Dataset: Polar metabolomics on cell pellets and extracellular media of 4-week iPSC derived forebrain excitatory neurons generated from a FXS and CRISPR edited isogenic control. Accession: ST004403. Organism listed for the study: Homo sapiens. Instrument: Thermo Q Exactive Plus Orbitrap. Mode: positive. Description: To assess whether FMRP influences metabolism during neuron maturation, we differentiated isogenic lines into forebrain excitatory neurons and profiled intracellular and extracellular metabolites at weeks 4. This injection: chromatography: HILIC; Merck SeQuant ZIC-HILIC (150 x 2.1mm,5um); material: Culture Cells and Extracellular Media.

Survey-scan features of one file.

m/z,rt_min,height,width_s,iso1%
333.128,7.90,2.2e5,13,-
178.051,7.90,1.9e5,20,-
297.104,7.90,1.2e5,11,-
170.092,7.90,1.0e5,130,-
349.093,7.90,9.4e4,14,-
343.055,7.90,9.3e4,9,-
173.092,7.90,9.3e4,24,-
142.098,7.90,9.1e4,74,-
279.093,7.90,8.5e4,10,-
178.043,7.90,7.0e4,13,-
115.089,7.93,3.9e5,17,-
156.066,7.93,3.3e5,18,-
566.100,7.93,3.0e5,14,57
136.022,7.93,2.8e5,24,-
90.055,7.93,2.7e5,13,-
94.063,7.93,1.8e5,11,-
234.054,7.93,1.2e5,18,-
154.061,7.93,9.1e4,43,-
165.077,7.93,8.8e4,26,-
355.109,7.93,8.3e4,13,-
161.082,7.93,8.1e4,54,-
110.083,7.93,7.8e4,16,-
302.196,7.93,7.5e4,10,-
72.083,7.93,7.1e4,9,-
111.069,7.95,5.2e5,11,-
390.045,7.95,4.6e5,13,-
138.066,7.95,4.0e5,23,-
136.087,7.95,3.9e5,89,-
179.056,7.95,3.7e5,18,-
82.053,7.95,3.1e5,14,-
253.023,7.95,3.0e5,36,-
128.082,7.95,1.9e5,69,-
156.059,7.95,1.8e5,23,-
253.078,7.95,1.6e5,14,-
110.066,7.95,1.5e5,16,-
522.135,7.95,1.5e5,7,-
164.082,7.95,1.3e5,93,-
198.113,7.95,8.7e4,33,-
110.078,7.95,8.2e4,31,-
171.145,7.95,7.8e4,13,-
